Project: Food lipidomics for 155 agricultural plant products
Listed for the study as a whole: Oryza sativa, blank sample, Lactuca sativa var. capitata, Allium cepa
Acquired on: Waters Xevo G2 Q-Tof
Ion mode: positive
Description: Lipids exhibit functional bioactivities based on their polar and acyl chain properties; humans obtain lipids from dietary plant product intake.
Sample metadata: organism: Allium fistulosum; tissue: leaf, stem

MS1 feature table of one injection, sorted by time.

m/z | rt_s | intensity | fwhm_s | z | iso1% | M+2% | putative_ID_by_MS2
553.440 | 387 | 1.0e4 | 19 | 1 | 41 | - |
646.593 | 389 | 9.3e3 | 5 | 1 | 52 | - |
590.547 | 389 | 6.3e3 | 5 | - | - | - |
781.633 | 389 | 2.6e3 | 8 | - | - | - |
856.678 | 390 | 4.9e3 | 6 | 1 | 45 | - |
782.641 | 390 | 3.4e3 | 11 | 1 | 47 | 36 |
694.634 | 392 | 9.0e3 | 4 | 1 | 50 | - |
814.669 | 392 | 7.6e3 | 5 | 1 | 68 | 18 |
780.627 | 392 | 4.7e3 | 8 | - | - | - |
903.534 | 392 | 2.0e3 | 5 | 1 | 42 | 101 |
589.518 | 394 | 4.4e3 | 4 | - | - | - |
696.685 | 395 | 1.6e4 | 4 | 1 | 49 | 10 |
873.565 | 396 | 2.0e3 | 4 | - | - | - |
860.735 | 397 | 3.6e3 | 5 | 1 | 55 | - |
860.721 | 397 | 4.1e3 | 3 | - | - | - |
391.286 | 397 | 1.8e3 | 8 | - | - | - |
873.577 | 399 | 2.1e3 | 3 | - | - | - |
844.737 | 399 | 1.7e3 | 3 | - | - | - |
827.709 | 400 | 1.7e3 | 4 | - | - | - |
886.750 | 400 | 1.6e3 | 4 | 1 | 68 | 49 |
391.283 | 403 | 2.2e3 | 6 | 1 | 20 | - |
850.614 | 403 | 1.9e3 | 3 | - | - | - |
468.513 | 407 | 5.5e4 | 7 | 1 | 35 | 6 |
451.486 | 407 | 3.9e4 | 7 | 1 | 30 | 5 |
918.990 | 407 | 7.2e3 | 6 | 1 | 64 | 18 |
721.620 | 407 | 2.4e3 | 8 | - | - | - |
716.668 | 408 | 6.6e4 | 6 | 1 | 57 | 15 |
681.631 | 408 | 5.2e3 | 7 | - | - | - |
807.544 | 408 | 4.8e3 | 7 | 1 | 44 | 11 |
805.538 | 408 | 4.3e3 | 7 | 1 | 47 | 76 |
699.661 | 408 | 3.1e3 | 6 | 1 | 50 | - |
864.631 | 413 | 2.1e4 | 5 | 1 | 60 | 24 |
714.654 | 418 | 3.5e3 | 4 | 1 | 50 | 17 |
872.581 | 418 | 2.5e3 | 19 | - | - | - |
618.581 | 419 | 3.2e3 | 5 | - | - | - |
743.517 | 420 | 2.7e3 | 3 | 1 | 44 | 86 |
722.663 | 420 | 1.1e4 | 5 | 1 | 54 | 10 | DG 42:2, C45H84O5 [M+NH4]+
654.653 | 421 | 2.5e4 | 5 | 1 | 44 | - |
766.647 | 421 | 6.2e3 | 5 | 1 | 61 | - |
636.645 | 421 | 4.3e3 | 5 | 1 | 44 | 14 |
748.608 | 421 | 2.4e3 | 6 | - | - | - |
743.526 | 421 | 1.9e3 | 6 | - | - | - |
619.618 | 422 | 6.2e3 | 5 | 1 | 53 | 15 |
857.520 | 422 | 2.8e3 | 4 | 1 | 50 | - |
748.617 | 422 | 2.6e3 | 9 | - | - | - |
855.520 | 422 | 2.4e3 | 5 | 1 | 45 | - |
853.682 | 425 | 3.0e3 | 8 | - | - | - |
716.673 | 425 | 1.7e3 | 8 | - | - | - |
812.656 | 426 | 2.4e4 | 5 | 1 | 62 | 18 |
795.630 | 426 | 4.5e3 | 5 | 1 | 75 | 15 |
659.639 | 426 | 3.3e3 | 8 | - | - | - |
676.660 | 426 | 3.1e3 | 6 | 1 | 51 | 27 |
197.081 | 426 | 2.8e3 | 7 | - | - | - |
854.687 | 426 | 2.7e3 | 5 | - | - | - |
717.673 | 426 | 2.1e3 | 6 | 1 | 37 | - |
698.590 | 426 | 1.7e3 | 7 | - | - | - |
633.621 | 427 | 2.9e3 | 8 | 1 | 59 | - |
1467.010 | 427 | 2.5e3 | 12 | 1 | 77 | - |
768.665 | 428 | 7.9e4 | 6 | 1 | 61 | 16 | C53H86NO2+
751.636 | 428 | 2.0e4 | 6 | 1 | 34 | 10 |
750.631 | 428 | 1.5e4 | 6 | - | - | - |
859.538 | 428 | 1.2e4 | 7 | 1 | 54 | - |
857.537 | 428 | 1.1e4 | 8 | 1 | 68 | - |
749.622 | 428 | 4.1e3 | 6 | - | - | - |
650.642 | 428 | 2.8e3 | 7 | 1 | 43 | 43 |
191.107 | 428 | 2.2e3 | 5 | - | - | - |
861.557 | 428 | 2.1e3 | 7 | - | - | - |
890.725 | 430 | 3.0e4 | 6 | 1 | 57 | 20 |
594.479 | 433 | 1.7e3 | 17 | - | - | - |
766.658 | 433 | 1.6e3 | 8 | - | - | - |
536.436 | 433 | 1.6e3 | 2 | - | - | - |
882.734 | 433 | 1.2e4 | 4 | 1 | 66 | 20 |
535.430 | 434 | 3.1e3 | 9 | - | - | - |
971.608 | 434 | 2.5e3 | 5 | 1 | 63 | 99 |
653.407 | 436 | 2.3e3 | 3 | 1 | 50 | - |
651.404 | 436 | 1.8e3 | 4 | - | - | - |
586.556 | 437 | 2.3e3 | 5 | - | - | - |
1091.888 | 438 | 2.1e3 | 3 | 1 | 38 | - |
872.577 | 440 | 1.7e3 | 14 | - | - | - |
866.722 | 440 | 1.6e3 | 4 | - | - | - |
391.283 | 440 | 1.7e3 | 25 | - | - | - |
616.565 | 441 | 3.6e3 | 4 | 1 | 42 | - |
591.608 | 442 | 2.8e3 | 4 | 1 | 40 | - |
609.618 | 443 | 7.6e3 | 4 | 1 | 41 | 9 |
635.630 | 443 | 3.9e3 | 6 | 1 | 43 | - |
626.643 | 443 | 2.1e3 | 5 | 1 | 40 | - |
652.660 | 443 | 2.0e3 | 4 | - | - | - |
892.738 | 445 | 6.1e4 | 5 | 1 | 69 | 21 | TG 54:8, C57H94O6 [M+NH4]+
933.763 | 445 | 5.0e3 | 6 | 1 | 88 | 31 |
897.702 | 445 | 1.6e3 | 5 | - | - | - |
785.736 | 446 | 1.4e4 | 5 | 1 | 30 | 3 |
875.606 | 446 | 3.6e3 | 5 | - | - | - |
873.601 | 446 | 3.0e3 | 4 | 1 | 41 | - |
895.742 | 446 | 1.7e3 | 5 | 1 | 57 | - |
854.727 | 448 | 3.0e3 | 7 | 1 | 56 | 18 |
784.734 | 449 | 1.4e4 | 8 | - | - | - |
782.642 | 450 | 2.5e3 | 5 | 1 | 40 | - |
581.431 | 450 | 1.6e3 | 6 | 1 | 40 | - |
842.723 | 451 | 3.1e3 | 3 | 1 | 50 | - |
916.798 | 452 | 4.2e3 | 6 | 1 | 65 | 36 |
